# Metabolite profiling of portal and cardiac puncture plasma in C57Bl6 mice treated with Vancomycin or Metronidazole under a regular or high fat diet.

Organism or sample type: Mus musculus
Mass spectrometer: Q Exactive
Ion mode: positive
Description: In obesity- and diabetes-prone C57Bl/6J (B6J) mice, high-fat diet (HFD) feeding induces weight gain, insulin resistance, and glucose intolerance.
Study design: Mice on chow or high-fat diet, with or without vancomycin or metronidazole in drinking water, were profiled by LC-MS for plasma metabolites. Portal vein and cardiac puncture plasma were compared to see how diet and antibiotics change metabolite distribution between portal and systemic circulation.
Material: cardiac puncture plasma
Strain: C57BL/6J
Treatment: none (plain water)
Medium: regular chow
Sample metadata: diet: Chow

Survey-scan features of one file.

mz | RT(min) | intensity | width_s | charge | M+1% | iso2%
130.086 | 3.10 | 5.2e5 | 9 | - | - | -
144.981 | 3.11 | 4.0e5 | 2 | - | - | -
111.055 | 3.12 | 5.9e5 | 10 | 1 | 9 | -
426.318 | 3.12 | 5.1e5 | 20 | 1 | 32 | -
128.045 | 3.13 | 5.4e5 | 15 | - | - | -
348.124 | 3.13 | 2.9e5 | 17 | - | - | -
171.050 | 3.14 | 3.3e5 | 15 | - | - | -
230.137 | 3.14 | 2.6e5 | 14 | - | - | -
203.076 | 3.15 | 6.0e5 | 16 | - | - | -
113.037 | 3.15 | 2.4e5 | 14 | - | - | -
287.214 | 3.16 | 3.9e5 | 17 | 1 | 10 | -
251.101 | 3.17 | 8.3e5 | 11 | 1 | 15 | -
194.047 | 3.17 | 6.6e5 | 9 | - | - | -
668.453 | 3.17 | 3.4e5 | 24 | - | - | -
143.044 | 3.17 | 2.0e5 | 16 | - | - | -
270.187 | 3.17 | 1.9e5 | 18 | - | - | -
130.086 | 3.18 | 5.1e5 | 2 | - | - | -
286.210 | 3.20 | 2.5e6 | 19 | - | - | -
269.184 | 3.20 | 1.3e6 | 19 | - | - | -
212.163 | 3.20 | 9.4e5 | 18 | - | - | -
131.117 | 3.20 | 6.2e5 | 18 | - | - | -
156.039 | 3.20 | 3.5e5 | 17 | - | - | -
130.049 | 3.20 | 3.4e5 | 9 | - | - | -
76.384 | 3.20 | 2.0e5 | 20 | - | - | -
219.075 | 3.21 | 2.9e5 | 15 | - | - | -
76.272 | 3.22 | 5.5e5 | 11 | - | - | -
731.521 | 3.23 | 4.4e5 | 11 | 1 | 44 | -
689.472 | 3.23 | 2.5e5 | 25 | - | - | -
708.445 | 3.23 | 3.5e5 | 10 | 1 | 46 | 13
331.268 | 3.23 | 2.6e5 | 17 | 1 | 20 | -
291.168 | 3.25 | 1.2e6 | 18 | 1 | 18 | -
223.153 | 3.26 | 4.3e5 | 21 | - | - | -
74.350 | 3.29 | 3.5e5 | 9 | - | - | -
74.350 | 3.29 | 2.4e5 | 3 | - | - | -
146.080 | 3.29 | 2.5e5 | 15 | - | - | -
630.171 | 3.31 | 1.8e5 | 13 | - | - | -
665.164 | 3.34 | 5.7e5 | 7 | 1 | 37 | -
634.173 | 3.34 | 3.0e5 | 12 | 1 | 18 | -
619.180 | 3.34 | 2.1e5 | 10 | 1 | 13 | -
649.169 | 3.35 | 3.6e5 | 6 | 1 | 39 | -
681.157 | 3.35 | 1.7e5 | 5 | 1 | 39 | -
632.166 | 3.35 | 2.8e6 | 12 | 1 | 41 | -
614.176 | 3.35 | 1.2e6 | 10 | 1 | 41 | -
667.179 | 3.35 | 8.6e5 | 12 | 1 | 34 | -
700.132 | 3.35 | 7.4e5 | 10 | 1 | 47 | -
657.198 | 3.35 | 7.3e5 | 9 | 1 | 40 | 9
74.351 | 3.35 | 5.6e5 | 6 | - | - | -
654.147 | 3.35 | 5.4e5 | 13 | 1 | 38 | -
611.245 | 3.35 | 5.1e5 | 9 | 1 | 39 | -
654.126 | 3.35 | 4.1e5 | 11 | 1 | 43 | 48
619.158 | 3.35 | 3.9e5 | 9 | 1 | 44 | 11
648.160 | 3.35 | 2.6e5 | 9 | - | - | -
627.240 | 3.35 | 2.0e5 | 8 | - | - | -
678.170 | 3.35 | 2.0e5 | 10 | - | - | -
682.120 | 3.35 | 1.9e5 | 20 | 1 | 66 | -
74.462 | 3.35 | 1.7e5 | 3 | - | - | -
652.148 | 3.36 | 2.3e6 | 12 | - | - | -
684.137 | 3.36 | 6.6e5 | 10 | 1 | 42 | 35
687.166 | 3.36 | 3.6e5 | 16 | - | - | -
702.128 | 3.36 | 2.2e5 | 10 | - | - | -
199.143 | 3.38 | 1.4e6 | 15 | 1 | 12 | -
653.152 | 3.38 | 8.1e5 | 12 | - | - | -
74.096 | 3.39 | 4.0e5 | 4 | - | - | -
125.090 | 3.39 | 2.5e5 | 12 | - | - | -
74.351 | 3.40 | 4.4e5 | 1 | - | - | -
74.096 | 3.41 | 4.2e5 | 1 | - | - | -
668.142 | 3.42 | 1.7e6 | 15 | - | - | -
774.213 | 3.43 | 6.0e5 | 9 | 1 | 48 | 13
685.168 | 3.43 | 9.8e5 | 16 | 1 | 42 | -
670.141 | 3.43 | 4.4e5 | 15 | - | - | -
631.157 | 3.44 | 5.6e5 | 14 | - | - | -
74.096 | 3.44 | 4.4e5 | 2 | - | - | -
651.139 | 3.44 | 3.4e5 | 16 | - | - | -
165.111 | 3.44 | 3.4e5 | 17 | - | - | -
114.091 | 3.45 | 4.7e5 | 8 | - | - | -
697.205 | 3.45 | 4.1e5 | 13 | 1 | 39 | 33
674.129 | 3.45 | 2.5e5 | 9 | - | - | -
667.135 | 3.45 | 1.9e6 | 16 | - | - | -
144.981 | 3.45 | 5.3e5 | 12 | - | - | -
146.979 | 3.45 | 2.8e5 | 15 | - | - | -
74.060 | 3.47 | 2.2e5 | 14 | - | - | -
669.130 | 3.49 | 4.2e5 | 14 | - | - | -
116.045 | 3.49 | 1.0e6 | 2 | - | - | -
703.134 | 3.49 | 4.5e5 | 8 | - | - | -
704.138 | 3.51 | 1.8e5 | 8 | - | - | -
666.126 | 3.51 | 5.0e5 | 19 | - | - | -
208.063 | 3.51 | 4.6e5 | 12 | - | - | -
650.131 | 3.51 | 3.0e5 | 8 | - | - | -
705.131 | 3.51 | 2.8e5 | 7 | 1 | 41 | 19
114.054 | 3.54 | 2.1e5 | 14 | - | - | -
132.065 | 3.55 | 1.9e5 | 14 | - | - | -
211.188 | 3.59 | 9.4e5 | 15 | 1 | 11 | -
188.066 | 3.60 | 1.3e6 | 15 | 1 | 6 | -
199.045 | 3.60 | 3.9e5 | 14 | - | - | -
231.071 | 3.61 | 2.2e6 | 15 | 1 | 7 | -
156.039 | 3.61 | 4.0e5 | 15 | - | - | -
181.032 | 3.62 | 4.8e5 | 11 | - | - | -
121.068 | 3.63 | 1.8e5 | 11 | - | - | -
131.056 | 3.64 | 2.4e5 | 12 | - | - | -
270.168 | 3.64 | 2.1e5 | 13 | - | - | -
116.045 | 3.64 | 2.1e6 | 10 | 1 | 4 | -
211.070 | 3.66 | 1.9e5 | 15 | - | - | -
157.071 | 3.66 | 1.7e5 | 15 | - | - | -
123.050 | 3.67 | 4.1e5 | 2 | - | - | -
134.026 | 3.67 | 7.9e5 | 5 | - | - | -
436.157 | 3.67 | 3.1e5 | 17 | - | - | -
216.122 | 3.67 | 2.3e5 | 11 | - | - | -
177.040 | 3.67 | 1.9e5 | 9 | - | - | -
222.024 | 3.68 | 3.6e5 | 12 | - | - | -
137.045 | 3.68 | 2.9e5 | 16 | - | - | -
256.029 | 3.68 | 2.5e5 | 12 | - | - | -
218.137 | 3.68 | 1.7e5 | 11 | - | - | -
115.050 | 3.68 | 5.8e5 | 16 | - | - | -
224.040 | 3.68 | 5.6e5 | 11 | 1 | 10 | -
162.021 | 3.68 | 3.9e5 | 12 | - | - | -
293.119 | 3.68 | 2.3e5 | 10 | - | - | -
125.059 | 3.70 | 1.8e5 | 11 | - | - | -
123.059 | 3.70 | 5.5e5 | 10 | - | - | -
275.104 | 3.71 | 2.0e5 | 18 | - | - | -
226.142 | 3.71 | 4.4e5 | 14 | 1 | 15 | -
247.091 | 3.72 | 9.8e5 | 16 | 1 | 11 | -
129.065 | 3.72 | 8.4e5 | 13 | - | - | -
242.030 | 3.72 | 2.6e5 | 12 | - | - | -
310.145 | 3.72 | 7.2e5 | 12 | - | - | -
308.129 | 3.72 | 5.0e5 | 11 | - | - | -
309.149 | 3.72 | 4.2e5 | 11 | - | - | -
726.141 | 3.72 | 3.4e5 | 7 | 1 | 51 | 31
241.038 | 3.72 | 1.9e5 | 12 | - | - | -
414.118 | 3.73 | 4.8e5 | 12 | - | - | -
147.076 | 3.74 | 8.8e5 | 13 | - | - | -
210.113 | 3.74 | 2.2e6 | 8 | 1 | 6 | 2
193.087 | 3.74 | 1.6e6 | 8 | 1 | 7 | -
185.127 | 3.74 | 6.8e5 | 11 | - | - | -
209.117 | 3.74 | 5.8e5 | 8 | 1 | 4 | 23
124.052 | 3.74 | 5.2e5 | 10 | - | - | -
208.097 | 3.74 | 4.8e5 | 10 | - | - | -
413.122 | 3.74 | 3.8e5 | 11 | - | - | -
250.986 | 3.74 | 3.7e5 | 51 | - | - | -
251.076 | 3.74 | 3.3e5 | 16 | - | - | -
307.133 | 3.74 | 2.7e5 | 9 | - | - | -
529.356 | 3.74 | 1.8e5 | 11 | - | - | -
158.080 | 3.75 | 1.9e5 | 11 | - | - | -
130.049 | 3.76 | 1.1e6 | 14 | - | - | -
199.107 | 3.76 | 2.2e5 | 13 | - | - | -
192.090 | 3.76 | 4.0e5 | 8 | - | - | -
342.116 | 3.77 | 2.0e5 | 11 | - | - | -
123.050 | 3.78 | 3.4e5 | 2 | - | - | -
314.085 | 3.78 | 1.9e6 | 10 | 1 | 7 | -
123.050 | 3.78 | 3.7e5 | 3 | - | - | -
313.089 | 3.78 | 9.9e5 | 10 | - | - | -
123.057 | 3.79 | 9.3e5 | 1 | - | - | -
123.060 | 3.79 | 3.7e5 | 7 | - | - | -
135.101 | 3.79 | 2.6e5 | 82 | - | - | -
123.061 | 3.79 | 1.9e5 | 1 | - | - | -
123.050 | 3.80 | 3.6e5 | 3 | - | - | -
238.143 | 3.81 | 2.4e5 | 13 | - | - | -
123.051 | 3.82 | 2.5e5 | 3 | - | - | -
154.037 | 3.82 | 1.9e5 | 13 | - | - | -
132.065 | 3.83 | 3.0e5 | 10 | - | - | -
173.077 | 3.83 | 1.8e5 | 14 | - | - | -
190.070 | 3.83 | 4.3e5 | 12 | 1 | 9 | -
162.075 | 3.83 | 2.6e5 | 15 | - | - | -
154.043 | 3.84 | 6.8e5 | 14 | - | - | -
172.059 | 3.84 | 2.8e5 | 12 | - | - | -
209.137 | 3.85 | 5.6e5 | 16 | - | - | -
230.101 | 3.85 | 2.7e5 | 12 | - | - | -
90.054 | 3.85 | 2.0e5 | 11 | - | - | -
302.121 | 3.85 | 3.4e5 | 16 | - | - | -
89.059 | 3.88 | 2.4e5 | 24 | - | - | -
86.096 | 3.89 | 2.6e5 | 1 | - | - | -
168.122 | 3.90 | 7.6e5 | 16 | - | - | -
731.174 | 3.90 | 1.8e5 | 6 | - | - | -
498.285 | 3.95 | 3.9e5 | 14 | - | - | -
480.275 | 3.98 | 3.5e5 | 13 | - | - | -
267.178 | 4.02 | 3.6e5 | 13 | - | - | -
316.084 | 4.05 | 4.2e5 | 6 | - | - | -
146.059 | 4.05 | 3.0e5 | 9 | - | - | -
139.049 | 4.05 | 1.4e6 | 10 | - | - | -
462.194 | 4.05 | 2.3e5 | 9 | 1 | 28 | -
212.112 | 4.06 | 1.1e6 | 4 | 1 | 6 | -
121.039 | 4.06 | 5.6e5 | 9 | - | - | -
136.061 | 4.06 | 3.9e5 | 11 | - | - | -
179.047 | 4.06 | 3.2e5 | 6 | - | - | -
153.090 | 4.06 | 2.0e5 | 7 | - | - | -
199.107 | 4.06 | 1.8e5 | 4 | - | - | -
163.059 | 4.06 | 3.5e5 | 5 | - | - | -
171.101 | 4.06 | 2.9e5 | 7 | - | - | -
664.192 | 4.07 | 2.9e5 | 5 | 1 | 41 | -
251.095 | 4.07 | 1.4e6 | 10 | 1 | 7 | -
219.075 | 4.07 | 8.3e5 | 41 | - | - | -
178.052 | 4.07 | 3.1e5 | 7 | - | - | -
202.106 | 4.07 | 1.8e5 | 9 | - | - | -
130.049 | 4.08 | 8.1e5 | 12 | - | - | -
146.055 | 4.08 | 6.9e5 | 4 | - | - | -
201.061 | 4.08 | 5.7e5 | 7 | - | - | -
717.194 | 4.08 | 3.9e5 | 5 | 1 | 39 | 37
251.089 | 4.08 | 2.0e5 | 10 | - | - | -
136.042 | 4.08 | 2.0e5 | 5 | - | - | -
189.061 | 4.08 | 5.6e5 | 14 | - | - | -
104.045 | 4.08 | 4.6e5 | 11 | - | - | -
